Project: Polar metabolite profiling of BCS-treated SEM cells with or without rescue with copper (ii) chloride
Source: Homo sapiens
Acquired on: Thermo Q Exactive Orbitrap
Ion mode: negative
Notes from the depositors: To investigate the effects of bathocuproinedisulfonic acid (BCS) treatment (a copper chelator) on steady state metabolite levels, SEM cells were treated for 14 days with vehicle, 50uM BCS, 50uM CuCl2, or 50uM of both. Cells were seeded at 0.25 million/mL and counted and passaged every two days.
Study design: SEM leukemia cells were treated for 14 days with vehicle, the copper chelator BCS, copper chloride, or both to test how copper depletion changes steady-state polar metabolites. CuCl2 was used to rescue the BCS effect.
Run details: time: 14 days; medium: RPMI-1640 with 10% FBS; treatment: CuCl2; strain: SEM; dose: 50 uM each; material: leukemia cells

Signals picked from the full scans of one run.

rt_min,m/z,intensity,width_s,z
0.08,91.022,3.1e6,28,-
0.17,75.009,8.3e6,8,-
0.47,75.009,7.5e6,6,-
0.52,75.009,7.8e6,6,-
0.56,91.022,3.5e6,44,-
0.61,75.009,8.0e6,7,-
0.88,75.009,8.0e6,8,-
0.93,94.981,4.4e6,10,-
0.95,75.009,7.3e6,7,-
1.05,94.981,4.6e6,8,-
1.08,75.009,7.8e6,9,-
1.25,91.022,2.9e6,5,-
1.28,75.009,7.6e6,6,-
1.41,75.009,7.6e6,6,-
1.48,91.022,3.3e6,8,-
1.53,94.981,4.8e6,27,-
1.56,75.009,7.7e6,11,-
1.64,91.022,3.1e6,12,-
1.71,94.981,4.7e6,6,-
1.76,885.556,9.2e6,7,1
1.76,325.185,8.7e6,7,1
1.76,788.551,6.1e6,7,1
1.76,834.533,2.8e6,7,1
1.78,311.169,1.0e7,7,1
1.78,654.305,4.7e6,6,1
1.78,283.264,1.0e7,8,1
1.78,297.153,5.6e6,7,1
1.81,255.233,1.8e7,9,1
1.83,276.987,4.0e6,10,1
1.83,275.979,3.3e6,10,-
1.85,422.996,5.8e8,10,1
1.85,379.007,5.1e8,10,1
1.85,242.013,4.8e7,10,1
1.85,347.034,8.5e6,9,1
1.85,454.969,8.3e6,10,1
1.86,153.997,8.7e7,10,1
1.86,333.014,6.2e7,10,1
1.86,847.007,4.7e7,9,1
1.86,350.975,3.6e7,10,1
1.86,349.009,8.0e6,10,1
1.86,152.989,7.1e6,12,-
1.86,169.992,6.5e6,12,1
1.86,180.013,3.3e6,12,-
1.86,260.992,3.2e6,10,1
1.86,94.114,2.2e6,9,-
1.88,226.018,1.3e8,10,1
1.88,306.985,4.6e7,10,1
1.88,332.006,9.5e6,10,-
1.88,364.988,7.8e6,10,-
1.88,293.176,6.7e6,11,1
1.88,408.981,5.2e6,10,1
1.88,798.253,2.5e6,9,1
1.88,244.008,2.3e6,10,-
1.91,274.003,8.6e6,7,1
1.91,374.245,8.0e6,9,1
1.92,309.171,2.4e6,7,1
1.93,75.009,8.8e6,16,-
1.93,820.576,4.0e6,22,1
1.95,547.962,2.9e7,9,1
1.95,846.594,2.8e6,22,-
2.00,75.009,7.5e6,19,-
2.00,171.139,4.4e6,13,1
2.03,157.123,1.4e7,9,1
2.05,212.012,2.2e6,7,1
2.08,192.049,1.2e7,9,1
2.08,333.092,9.3e6,7,1
2.08,165.041,4.8e6,9,1
2.08,289.102,2.8e6,7,1
2.08,315.197,2.2e6,12,1
2.10,143.108,9.8e6,10,1
2.13,373.130,5.2e6,9,1
2.18,242.176,5.2e6,7,1
2.20,129.092,1.2e7,7,1
2.22,457.054,4.5e6,6,1
2.22,208.007,3.4e6,6,1
2.22,153.023,3.1e6,9,-
2.32,155.986,6.2e7,6,1
2.32,115.076,2.6e7,6,1
2.32,199.976,1.5e7,6,1
2.32,129.056,8.5e6,6,1
2.32,141.983,8.4e6,6,1
2.32,161.036,7.9e6,6,1
2.32,75.009,7.9e6,4,-
2.32,125.988,6.6e6,6,1
2.32,126.996,2.3e6,6,-
2.34,515.981,5.2e6,6,1
2.34,312.996,2.4e6,13,1
2.35,135.056,2.7e7,6,1
2.62,91.022,4.4e6,83,-
2.72,305.031,2.6e6,17,1
2.75,170.002,1.7e7,15,1
2.77,261.937,2.3e6,15,1
2.77,126.012,2.2e6,14,1
2.80,232.987,3.6e6,12,-
2.87,178.992,6.3e6,73,1
2.87,227.020,4.2e6,14,-
2.87,195.030,4.1e6,17,1
2.87,148.994,3.4e6,70,1
2.90,75.009,7.9e6,11,-
2.95,121.029,4.3e6,12,1
2.95,254.067,3.2e6,19,1
3.07,121.029,3.0e6,16,-
3.12,111.009,4.5e7,12,1
3.12,83.014,7.0e6,10,1
3.22,151.040,3.6e6,13,1
3.25,223.025,3.2e6,16,-
3.27,410.960,8.3e6,17,1
3.27,75.009,8.8e6,6,-
3.27,94.981,6.5e6,136,-
3.27,126.968,5.5e6,10,-
3.27,110.991,5.4e6,7,-
3.30,124.991,3.7e6,10,-
3.35,138.986,2.2e6,9,-
3.40,126.968,8.5e6,4,-
3.42,458.909,3.8e7,42,1
3.42,381.970,4.7e6,25,-
3.42,142.963,4.0e6,10,-
3.45,91.022,3.6e6,41,-
3.49,126.968,1.2e7,6,-
3.52,426.913,2.2e6,26,-
3.54,429.936,6.7e6,38,1
3.54,427.940,6.2e7,35,-
3.57,365.975,5.3e6,31,-
3.57,854.889,5.3e6,20,1
3.57,124.994,5.1e6,16,-
3.57,426.907,2.5e6,29,-
3.59,338.958,1.6e7,36,1
3.59,293.968,2.3e6,28,-
3.62,129.019,3.9e6,9,-
3.64,426.937,3.7e8,35,-
3.64,428.933,4.6e7,37,-
3.64,126.968,1.4e7,9,-
3.66,170.958,3.6e6,41,-
3.66,139.989,3.3e6,7,-
3.69,292.964,1.7e7,35,-
3.69,382.947,3.3e6,50,-
3.69,340.954,2.4e6,35,-
3.69,294.960,2.3e6,34,-
3.71,184.961,7.2e7,71,-
3.71,136.004,3.4e6,57,-
3.73,289.953,3.8e6,51,-
3.74,142.963,7.4e6,50,-
3.76,185.964,5.3e6,47,-
3.76,291.957,3.3e6,50,-
3.76,394.931,3.1e6,6,-
3.76,155.966,2.8e6,48,-
3.79,822.914,1.2e7,52,1
3.79,114.968,2.9e6,39,-
3.81,154.963,3.6e7,76,-
3.81,228.951,1.6e7,63,-
3.83,110.991,4.0e7,22,-
3.83,824.912,3.5e6,39,1
3.83,117.019,3.0e6,10,-
3.83,394.749,2.6e6,10,-
3.88,126.968,1.5e7,47,-
3.88,123.009,4.9e6,66,-
3.91,186.957,6.8e6,67,-
3.91,123.986,2.3e6,16,-
3.93,156.959,3.6e6,66,-
3.96,153.993,8.0e6,25,-
3.96,153.007,2.2e6,38,-
3.98,87.996,2.6e6,6,-
3.98,230.947,2.2e6,39,-
4.00,261.974,2.8e6,6,-
4.02,394.743,2.3e6,8,-
4.03,138.986,2.8e8,16,-
4.03,394.992,1.1e7,7,-
4.03,258.091,5.8e6,13,-
4.03,258.000,5.0e6,15,-
4.05,395.186,2.9e6,9,-
4.05,106.996,2.5e6,15,-
4.08,257.963,6.1e6,20,-
4.08,87.996,3.3e6,6,-
4.10,111.009,4.5e6,33,-
4.13,140.982,1.4e7,20,-
4.13,170.958,4.2e6,15,-
4.15,306.967,3.6e6,9,-
4.15,154.996,2.3e6,7,-
4.15,260.969,2.2e6,17,-
4.17,124.994,1.3e7,38,-
4.17,138.968,3.9e6,10,-
4.17,82.996,3.3e6,70,-
4.20,395.174,6.4e6,7,-
4.20,394.750,4.2e6,9,-
4.20,199.991,2.2e6,6,-
4.22,87.997,4.3e6,17,-
4.22,394.764,4.1e6,7,-
4.22,154.996,2.7e6,7,-
4.25,198.002,3.5e6,15,-
4.27,151.981,7.6e6,32,-
4.27,197.977,5.2e6,7,-
4.27,94.996,2.6e6,6,-
4.27,91.022,2.3e6,12,-
4.27,212.018,2.2e6,9,-
4.30,197.481,5.8e6,41,-
4.30,380.986,2.3e6,7,-
4.32,177.979,3.3e6,26,-
4.32,205.974,2.9e6,12,-
4.32,214.995,2.5e6,9,-
4.32,188.984,2.4e6,29,-
